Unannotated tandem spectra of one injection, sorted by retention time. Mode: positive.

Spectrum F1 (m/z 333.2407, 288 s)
Abundant, above 20% of base peak: [333.245]
Less abundant, 5-20%: [80.947; 284.945; 199.085]
Low abundance, below 5%: [172.085; 205.133; 275.258; 109.102; 291.869]

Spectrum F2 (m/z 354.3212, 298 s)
Abundant, above 20% of base peak: [331.304; 354.318]
Less abundant, 5-20%: [131.087; 332.307; 295.285; 296.285; 330.981; 173.133; 279.119; 147.087]

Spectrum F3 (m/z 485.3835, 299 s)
Abundant, above 20% of base peak: [431.350; 482.360; 483.293; 278.218; 337.274; 307.271; 347.262; 431.312; 355.243; 141.129]

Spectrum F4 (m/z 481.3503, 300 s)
Abundant, above 20% of base peak: [481.351]
Less abundant, 5-20%: [465.361; 479.332; 339.245; 479.387; 467.379; 445.329; 405.351; 171.113; 345.047]

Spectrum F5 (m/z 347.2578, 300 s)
Abundant, above 20% of base peak: [347.256]
Less abundant, 5-20%: [330.260; 299.881; 286.088]
Low abundance, below 5%: [287.826; 302.021]

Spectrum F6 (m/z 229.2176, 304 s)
Abundant, above 20% of base peak: [229.220; 89.058]
Less abundant, 5-20%: [103.076; 153.129; 83.083; 85.098; 87.043; 99.922; 112.120; 145.956]

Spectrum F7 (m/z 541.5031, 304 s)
Abundant, above 20% of base peak: [541.503]
Less abundant, 5-20%: [503.407; 505.222; 271.208; 237.108; 363.303; 308.227; 539.369; 335.185; 371.117]

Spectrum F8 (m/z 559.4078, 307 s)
Abundant, above 20% of base peak: [557.378; 331.348; 181.160; 420.764; 216.026; 339.259; 341.164; 179.036; 190.930; 171.107]

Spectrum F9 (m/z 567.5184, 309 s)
Abundant, above 20% of base peak: [567.516; 565.560; 533.335; 329.169; 310.308; 299.304]
Less abundant, 5-20%: [328.333; 282.276; 117.039; 327.338]

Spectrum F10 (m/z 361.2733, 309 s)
Abundant, above 20% of base peak: [361.277]
Less abundant, 5-20%: [243.205; 80.946; 162.011; 253.072; 359.218; 211.027; 277.075; 302.943]

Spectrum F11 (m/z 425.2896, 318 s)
Abundant, above 20% of base peak: [425.286]
Less abundant, 5-20%: [402.798; 387.326; 111.047; 127.109; 237.184; 307.215; 377.338; 388.333; 229.166]

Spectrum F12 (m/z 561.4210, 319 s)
Abundant, above 20% of base peak: [561.413; 559.385; 310.315]
Less abundant, 5-20%: [281.298; 339.251; 299.312; 338.245; 137.098; 198.978; 479.272]

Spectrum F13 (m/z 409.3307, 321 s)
Abundant, above 20% of base peak: [409.330]
Less abundant, 5-20%: [153.059; 407.278; 274.007; 375.327; 122.105; 344.992; 249.183; 135.039; 206.895]

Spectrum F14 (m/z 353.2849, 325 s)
Abundant, above 20% of base peak: [331.304; 313.296; 332.308; 77.005; 131.089; 169.093; 335.290; 310.049; 313.167; 187.154]

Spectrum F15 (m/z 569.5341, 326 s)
Abundant, above 20% of base peak: [569.534]
Less abundant, 5-20%: [567.405]
Low abundance, below 5%: [407.313; 551.512; 566.571; 535.314; 282.280; 296.286; 313.297; 552.523]

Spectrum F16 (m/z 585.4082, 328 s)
Abundant, above 20% of base peak: [361.234; 585.411; 362.236]
Less abundant, 5-20%: [337.242]
Low abundance, below 5%: [583.398]

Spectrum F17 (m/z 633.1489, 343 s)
Abundant, above 20% of base peak: [633.150]
Less abundant, 5-20%: [373.102; 372.106; 355.073; 631.456]
Low abundance, below 5%: [371.103; 356.085; 374.097; 223.064; 224.063]

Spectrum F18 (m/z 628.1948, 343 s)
Abundant, above 20% of base peak: [371.104; 223.062; 355.072; 372.104; 356.074; 445.118; 357.073; 297.089; 359.026]
Less abundant, 5-20%: [373.088]

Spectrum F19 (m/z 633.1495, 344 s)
Abundant, above 20% of base peak: [633.155; 373.097]
Less abundant, 5-20%: [372.105; 630.245; 357.069; 371.102; 331.100; 223.061; 359.026; 225.067]

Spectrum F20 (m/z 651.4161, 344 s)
Abundant, above 20% of base peak: [651.413; 391.206]
Less abundant, 5-20%: [649.459; 649.419; 619.437; 175.007; 648.485; 333.182; 286.081; 615.466]

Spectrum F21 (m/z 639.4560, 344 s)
Abundant, above 20% of base peak: [639.456; 359.218; 637.439; 283.264]
Less abundant, 5-20%: [636.156; 361.231; 637.499; 637.155; 523.127; 324.102]

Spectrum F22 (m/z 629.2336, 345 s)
Abundant, above 20% of base peak: [331.104; 629.233; 343.105; 332.106]
Less abundant, 5-20%: [371.105; 333.099; 627.425; 344.108; 345.210; 355.083]

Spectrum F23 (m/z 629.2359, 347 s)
Abundant, above 20% of base peak: [331.106; 629.237; 343.105]
Less abundant, 5-20%: [332.108; 344.106; 333.111; 331.017]
Low abundance, below 5%: [299.111; 331.044; 373.101]

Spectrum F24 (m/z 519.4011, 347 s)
Abundant, above 20% of base peak: [239.162; 519.401; 303.231]
Less abundant, 5-20%: [517.388; 437.084; 239.109; 299.243; 487.416; 304.232; 212.911]

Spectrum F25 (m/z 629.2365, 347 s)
Abundant, above 20% of base peak: [331.102; 629.235; 343.101; 332.107]
Less abundant, 5-20%: [371.100; 344.112; 281.247; 211.096; 627.431; 564.376]

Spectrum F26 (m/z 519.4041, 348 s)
Abundant, above 20% of base peak: [519.408; 239.164; 517.377; 505.426; 303.236]
Less abundant, 5-20%: [517.279; 237.154; 90.979; 304.234; 313.289]

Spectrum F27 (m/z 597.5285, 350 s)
Abundant, above 20% of base peak: [577.474; 391.368; 299.261; 405.374; 578.487; 435.359; 579.498; 175.148; 562.493; 436.350]

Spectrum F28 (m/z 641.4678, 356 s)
Abundant, above 20% of base peak: [641.473; 361.236; 639.458; 362.234]
Less abundant, 5-20%: [359.217; 546.639; 179.904; 287.205; 639.417; 420.863]

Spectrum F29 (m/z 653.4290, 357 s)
Abundant, above 20% of base peak: [391.197; 373.194; 393.194]
Less abundant, 5-20%: [653.435; 392.202; 375.189; 389.180; 371.175; 275.059; 374.176]

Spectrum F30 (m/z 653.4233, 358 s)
Abundant, above 20% of base peak: [391.198; 653.429; 371.171; 373.189; 392.196]
Less abundant, 5-20%: [393.197; 374.185; 467.332; 281.249; 254.987]

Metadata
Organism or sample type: Homo sapiens
Mass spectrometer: maXis
Preparation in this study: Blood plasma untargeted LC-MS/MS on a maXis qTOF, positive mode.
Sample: time: 005 min after dosing; method: LC-MS/MS positive mode maXis; clinical group: after antibiotics; treatment: probe drugs (omeprazole, dextromethorphan, caffeine, midazolam); material: blood plasma
Title: INN - Drug Metabolism Blood
